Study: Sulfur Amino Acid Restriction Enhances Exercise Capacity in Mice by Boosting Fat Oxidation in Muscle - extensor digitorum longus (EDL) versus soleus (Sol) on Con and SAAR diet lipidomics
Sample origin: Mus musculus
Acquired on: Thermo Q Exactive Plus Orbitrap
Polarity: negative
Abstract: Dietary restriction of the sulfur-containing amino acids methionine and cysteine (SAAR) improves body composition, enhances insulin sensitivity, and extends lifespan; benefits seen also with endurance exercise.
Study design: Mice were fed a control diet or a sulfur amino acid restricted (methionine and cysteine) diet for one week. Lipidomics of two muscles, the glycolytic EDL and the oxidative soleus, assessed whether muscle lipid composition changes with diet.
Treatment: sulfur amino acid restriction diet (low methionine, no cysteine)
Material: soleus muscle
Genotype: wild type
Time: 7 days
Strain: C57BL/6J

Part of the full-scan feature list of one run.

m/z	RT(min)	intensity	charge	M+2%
695.312	9.50	4.8e5	1	-
715.443	9.50	2.5e5	-	-
597.453	9.50	2.1e5	-	-
313.275	9.50	1.9e5	-	-
464.211	9.50	1.6e5	-	-
765.430	9.50	1.5e5	-	-
393.337	9.50	1.5e5	-	-
497.421	9.50	1.3e5	-	-
383.353	9.50	1.3e5	-	-
257.140	9.50	1.2e5	-	-
299.697	9.50	1.2e5	-	-
215.129	9.50	1.0e5	-	-
359.260	9.50	7.4e4	-	-
823.439	9.50	6.6e4	-	-
300.372	9.53	6.2e5	-	-
935.499	9.53	5.1e5	1	-
439.196	9.53	3.7e5	-	-
435.177	9.53	3.2e5	-	-
988.506	9.53	2.8e5	1	25
377.214	9.53	2.7e5	-	-
285.243	9.53	2.7e5	-	-
779.620	9.53	2.6e5	1	-
477.082	9.53	2.4e5	-	-
522.051	9.53	2.4e5	-	-
850.459	9.53	2.3e5	-	-
847.485	9.53	2.2e5	1	-
929.567	9.53	2.1e5	1	-
955.539	9.53	2.0e5	-	-
475.081	9.53	2.0e5	-	-
318.216	9.53	2.0e5	-	-
977.562	9.53	1.8e5	-	-
349.274	9.53	1.8e5	-	-
705.495	9.53	1.7e5	-	-
369.301	9.53	1.7e5	-	-
486.120	9.53	1.6e5	-	-
339.254	9.53	1.6e5	-	-
399.127	9.53	1.6e5	-	-
641.318	9.53	1.6e5	-	-
361.275	9.53	1.6e5	-	-
231.087	9.53	1.5e5	-	-
323.259	9.53	1.5e5	-	-
785.399	9.53	1.5e5	-	-
660.236	9.53	1.4e5	-	-
975.547	9.53	1.4e5	1	-
484.088	9.53	1.3e5	-	-
473.081	9.53	1.3e5	-	-
469.331	9.53	8.0e4	-	-
565.448	9.53	7.9e4	-	-
957.540	9.53	7.2e4	-	-
329.160	9.53	7.1e4	-	-
463.283	9.55	5.4e5	1	-
611.411	9.55	4.3e5	1	-
484.124	9.55	3.5e5	-	-
433.332	9.55	3.0e5	1	-
520.054	9.55	2.9e5	-	-
479.283	9.55	2.7e5	-	-
431.330	9.55	2.5e5	-	-
679.352	9.55	2.5e5	-	-
221.155	9.55	2.5e5	-	-
458.048	9.55	2.1e5	-	-
937.566	9.55	2.1e5	-	-
474.082	9.55	2.0e5	-	-
675.390	9.55	1.9e5	-	-
473.166	9.55	1.9e5	1	-
428.073	9.55	1.9e5	-	-
955.584	9.55	1.9e5	-	-
411.216	9.55	1.9e5	-	-
572.417	9.55	1.9e5	-	-
481.243	9.55	1.9e5	-	-
284.177	9.55	1.8e5	-	-
245.103	9.55	1.7e5	-	-
637.367	9.55	1.6e5	-	-
542.406	9.55	1.6e5	-	-
439.163	9.55	1.5e5	-	-
521.327	9.55	1.5e5	-	-
221.889	9.55	1.5e5	-	-
515.387	9.55	1.4e5	-	-
474.040	9.55	1.3e5	-	-
571.327	9.55	1.2e5	-	-
663.969	9.55	7.4e4	-	-
315.145	9.55	6.7e4	-	-
463.208	9.57	5.5e5	-	-
490.302	9.57	3.0e5	1	-
236.105	9.57	2.8e5	-	-
641.406	9.57	2.5e5	1	-
341.197	9.57	1.9e5	-	-
471.083	9.57	1.8e5	-	-
409.332	9.57	1.7e5	-	-
525.416	9.57	1.5e5	-	-
629.479	9.57	1.5e5	-	-
481.390	9.57	1.3e5	-	-
483.406	9.57	1.3e5	-	-
553.447	9.57	1.2e5	-	-
679.982	9.57	1.2e5	-	-
472.043	9.57	1.1e5	-	-
744.395	9.57	1.0e5	-	-
433.068	9.57	7.7e4	-	-
509.421	9.60	4.6e5	1	-
539.431	9.60	2.9e5	1	-
681.401	9.60	2.7e5	-	-
545.210	9.60	1.2e5	-	-
325.166	9.60	1.1e5	-	-
476.083	9.60	1.0e5	-	-
201.113	9.60	1.0e5	-	-
662.970	9.60	8.3e4	-	-
239.202	9.62	4.9e5	-	-
465.395	9.62	1.8e5	-	-
465.280	9.62	1.6e5	-	-
664.965	9.62	1.3e5	-	-
466.308	9.62	1.2e5	-	-
430.353	9.62	1.1e5	-	-
281.176	9.62	1.0e5	-	-
609.474	9.62	9.2e4	-	-
567.333	9.62	8.5e4	-	-
403.285	9.62	7.2e4	-	-
717.411	9.64	2.6e5	-	-
647.408	9.64	2.4e5	-	-
738.291	9.64	2.3e5	-	-
740.289	9.64	1.3e5	-	-
969.648	9.64	7.6e4	-	-
741.531	9.67	4.7e5	1	-
487.182	9.67	2.1e5	-	-
971.614	9.67	2.1e5	1	-
793.635	9.67	1.7e5	1	-
355.322	9.67	1.2e5	-	-
439.343	9.67	1.1e5	-	-
423.221	9.67	1.0e5	-	-
347.259	9.67	9.3e4	-	-
325.238	9.67	8.2e4	-	-
243.124	9.67	8.1e4	-	-
457.317	9.67	7.7e4	-	-
507.311	9.67	7.7e4	-	-
465.305	9.69	4.5e5	-	-
985.629	9.69	4.1e5	1	-
449.192	9.69	3.2e5	1	-
453.212	9.69	2.6e5	-	-
493.298	9.69	2.5e5	1	-
979.614	9.69	2.3e5	-	-
391.230	9.69	2.2e5	-	-
689.407	9.69	1.3e5	-	-
223.134	9.69	1.1e5	-	-
765.641	9.69	1.1e5	-	-
665.398	9.69	1.0e5	-	-
355.285	9.69	9.8e4	-	-
373.275	9.69	9.5e4	-	-
413.142	9.69	9.3e4	-	-
485.327	9.69	8.7e4	-	-
271.119	9.69	8.6e4	-	-
477.224	9.71	5.4e5	-	-
542.197	9.71	4.9e5	1	-
752.307	9.71	4.5e5	1	63
731.426	9.71	3.8e5	1	-
611.469	9.71	3.5e5	1	-
633.450	9.71	2.4e5	1	-
536.067	9.71	2.0e5	-	-
511.437	9.71	1.8e5	1	-
707.383	9.71	1.6e5	-	-
215.093	9.71	1.4e5	-	-
748.585	9.71	1.2e5	-	-
442.088	9.71	1.2e5	-	-
655.333	9.71	1.2e5	-	-
515.301	9.71	1.1e5	-	-
485.098	9.71	9.7e4	-	-
487.392	9.71	9.1e4	-	-
375.235	9.71	8.9e4	-	-
924.379	9.74	4.2e5	1	36
923.378	9.74	4.1e5	-	-
478.052	9.74	3.9e5	1	-
481.426	9.74	3.8e5	1	-
771.469	9.74	1.7e5	-	-
427.307	9.74	1.6e5	-	-
469.354	9.74	1.5e5	-	-
397.332	9.74	1.3e5	-	-
558.449	9.74	1.2e5	-	-
555.474	9.74	1.1e5	-	-
314.078	9.74	9.8e4	-	-
544.422	9.74	9.6e4	-	-
340.294	9.74	9.6e4	-	-
425.231	9.74	9.5e4	-	-
477.394	9.74	9.3e4	-	-
418.275	9.74	9.2e4	-	-
388.285	9.74	8.6e4	-	-
535.072	9.74	8.2e4	-	-
551.431	9.74	7.6e4	-	-
680.980	9.74	7.1e4	-	-
548.016	9.74	7.0e4	-	-
665.966	9.74	7.0e4	-	-
313.079	9.76	5.1e5	-	-
289.217	9.76	4.4e5	1	-
563.409	9.76	4.2e5	1	-
223.028	9.76	4.2e5	-	-
645.130	9.76	2.9e5	1	53
460.082	9.76	2.9e5	-	-
458.086	9.76	2.5e5	-	-
389.291	9.76	2.4e5	1	-
379.247	9.76	2.3e5	-	-
672.149	9.76	1.8e5	1	-
219.892	9.76	1.4e5	-	-
645.411	9.76	1.3e5	-	-
453.179	9.76	1.3e5	-	-
351.291	9.76	1.1e5	-	-
537.452	9.76	1.1e5	-	-
472.063	9.76	1.0e5	-	-
315.076	9.76	7.2e4	-	-
686.400	9.76	7.2e4	-	-
927.812	9.78	1.5e5	-	-
239.060	9.78	1.3e5	-	-
391.209	9.78	1.1e5	-	-
701.391	9.78	1.0e5	-	-
387.291	9.78	1.0e5	-	-
523.437	9.78	9.4e4	-	-
737.641	9.78	9.1e4	-	-
269.191	9.78	7.1e4	-	-
227.094	9.81	2.7e5	-	-
363.291	9.81	7.9e4	-	-
740.617	9.81	7.5e4	-	-
631.494	9.81	6.7e4	-	-
275.202	9.83	2.7e5	-	-
479.411	9.83	2.1e5	-	-
685.397	9.83	1.8e5	-	-
478.227	9.83	1.5e5	-	-
265.217	9.83	1.2e5	-	-
464.314	9.83	1.2e5	-	-
553.227	9.83	1.1e5	-	-
591.441	9.83	1.1e5	-	-
569.458	9.83	9.4e4	-	-
567.463	9.83	9.0e4	-	-
299.150	9.83	8.1e4	-	-
211.097	9.83	7.8e4	-	-
471.332	9.83	7.6e4	-	-
757.610	9.85	4.6e5	1	-
760.586	9.85	3.0e5	1	-
733.566	9.85	2.9e5	1	-
719.427	9.85	2.0e5	1	-
581.104	9.85	1.3e5	-	-
597.401	9.85	1.1e5	-	-
488.098	9.85	1.0e5	-	-
239.129	9.85	1.0e5	-	-
489.097	9.85	9.5e4	-	-
298.193	9.85	9.2e4	-	-
273.098	9.85	9.2e4	-	-
411.195	9.85	8.9e4	-	-
367.228	9.85	8.3e4	-	-
490.098	9.85	7.7e4	-	-
257.239	9.85	7.6e4	-	-
615.443	9.88	5.2e5	1	15
534.070	9.88	2.3e5	-	-
383.317	9.88	1.6e5	-	-
857.573	9.88	1.0e5	-	-
687.411	9.88	9.9e4	-	-
973.630	9.88	9.8e4	-	-
375.290	9.88	9.5e4	-	-
567.333	9.88	8.7e4	-	-
216.880	9.88	8.4e4	-	-
407.220	9.88	8.2e4	-	-
742.305	9.88	7.6e4	-	-
467.279	9.88	7.3e4	-	-
439.380	9.90	1.7e5	-	-
559.226	9.90	1.4e5	-	-
377.231	9.90	1.0e5	-	-
431.316	9.90	9.5e4	-	-
535.182	9.90	6.8e4	-	-
845.472	9.92	6.9e4	-	-
409.369	9.95	4.2e5	1	-
386.195	9.95	2.6e5	1	-
415.307	9.95	1.8e5	-	-
437.192	9.95	8.1e4	-	-
531.200	9.95	8.1e4	-	-
603.442	9.97	5.5e5	1	14
993.860	9.97	4.8e5	1	27
359.177	9.97	3.4e5	1	31
462.059	9.97	2.2e5	-	-
201.802	9.97	2.0e5	-	-
464.056	9.97	1.8e5	-	-
491.410	9.97	1.4e5	-	-
740.308	9.97	1.2e5	-	-
522.070	9.97	1.1e5	-	-
479.097	9.97	7.0e4	-	-
793.628	9.99	4.1e5	1	-
811.587	9.99	2.7e5	1	-
819.649	9.99	2.0e5	1	-
840.478	9.99	1.8e5	1	96
253.254	9.99	1.6e5	-	-
837.625	9.99	1.6e5	1	-
786.638	9.99	1.5e5	-	-
945.790	9.99	1.0e5	-	-
683.595	10.02	5.1e5	1	13
686.569	10.02	3.7e5	1	-
530.197	10.02	2.6e5	-	-
679.633	10.02	2.4e5	-	-
302.387	10.02	1.7e5	-	-
821.659	10.02	1.3e5	-	-
485.348	10.02	1.1e5	-	-
315.254	10.02	1.1e5	-	-
427.166	10.02	1.1e5	-	-
769.667	10.02	9.1e4	-	-
283.207	10.02	8.3e4	-	-
256.822	10.02	8.0e4	-	-
263.853	10.02	7.8e4	-	-
441.179	10.02	7.2e4	-	-
235.974	10.02	7.1e4	-	-
657.511	10.02	6.7e4	-	-
659.550	10.04	3.6e5	1	37
393.337	10.04	3.4e5	1	-
385.169	10.04	1.2e5	-	-
423.348	10.04	9.4e4	-	-
441.212	10.04	8.6e4	-	-
381.262	10.04	8.4e4	-	-
831.556	10.06	5.9e5	1	23
779.588	10.06	5.3e5	1	42
397.205	10.06	4.3e5	1	-
857.593	10.06	3.9e5	1	-
465.223	10.06	3.7e5	1	-
760.307	10.06	2.1e5	-	-
778.592	10.06	1.9e5	-	-
763.282	10.06	1.7e5	-	-
511.437	10.06	1.5e5	1	-
481.298	10.06	1.5e5	-	-
817.629	10.06	1.4e5	-	-
817.583	10.06	1.3e5	1	-
993.789	10.06	1.1e5	-	-
497.421	10.06	1.0e5	1	-
793.585	10.06	8.7e4	-	-
337.194	10.06	7.7e4	-	-
609.510	10.06	7.7e4	-	-
965.759	10.09	4.0e5	1	25
806.607	10.09	3.7e5	1	-
953.829	10.09	3.7e5	1	-
789.636	10.09	2.9e5	1	-
758.964	10.09	2.9e5	1	-
439.252	10.09	2.7e5	1	-
761.933	10.09	2.6e5	1	-
734.951	10.09	2.1e5	-	-
404.296	10.09	1.9e5	-	-
864.442	10.09	1.6e5	1	-
367.322	10.09	1.6e5	1	-
555.442	10.09	1.6e5	1	-
817.540	10.09	1.5e5	1	-
707.428	10.09	1.2e5	-	-
239.121	10.09	1.1e5	-	-
829.630	10.09	1.1e5	-	-
379.230	10.09	1.0e5	-	-
735.938	10.09	9.8e4	-	-
787.619	10.09	9.4e4	-	-
877.485	10.09	9.3e4	-	-
783.558	10.09	9.1e4	-	-
475.181	10.09	8.1e4	-	-
865.632	10.09	6.6e4	-	-
699.602	10.11	6.1e5	1	13
860.447	10.11	3.6e5	1	109
425.400	10.11	2.1e5	1	-
997.764	10.11	1.9e5	1	-
547.226	10.11	1.6e5	1	-
495.442	10.11	1.3e5	1	-
776.622	10.11	1.3e5	-	-
537.452	10.11	1.3e5	1	-
834.603	10.11	1.2e5	-	-
795.587	10.11	1.2e5	1	-
821.642	10.11	1.1e5	-	-
369.205	10.11	1.0e5	-	-
507.442	10.11	9.4e4	-	-
525.452	10.11	9.3e4	-	-
480.414	10.11	8.4e4	-	-
823.622	10.11	7.8e4	-	-
738.214	10.11	7.7e4	-	-
835.505	10.11	7.5e4	-	-
629.230	10.11	6.9e4	-	-
941.829	10.13	2.9e5	1	22
319.228	10.13	1.2e5	-	-
805.611	10.13	1.1e5	-	-
831.490	10.13	1.0e5	1	-
484.084	10.13	8.4e4	-	-
543.442	10.13	8.1e4	-	-
994.792	10.13	7.9e4	-	-
335.220	10.16	2.1e5	-	-
291.233	10.16	1.5e5	-	-
923.631	10.16	1.3e5	-	-
425.218	10.16	1.3e5	-	-
282.244	10.16	1.2e5	-	-
610.409	10.16	1.1e5	1	-
785.448	10.16	9.5e4	-	-
313.038	10.16	7.9e4	-	-
377.306	10.16	7.7e4	-	-
822.603	10.16	7.6e4	-	-
282.252	10.18	1.4e5	-	-
641.427	10.18	9.3e4	-	-
405.300	10.18	9.1e4	-	-
253.344	10.18	8.7e4	-	-
327.145	10.18	8.5e4	-	-
505.426	10.18	7.7e4	-	-
242.176	10.20	3.3e5	1	-
499.364	10.20	2.2e5	1	-
567.463	10.20	9.5e4	-	-
476.055	10.20	7.1e4	-	-
855.490	10.20	6.8e4	1	-
421.369	10.23	3.0e5	1	-
597.473	10.23	6.7e4	-	-
387.026	10.25	7.8e4	-	-
311.259	10.27	1.1e5	-	-
459.361	10.30	2.6e5	1	26
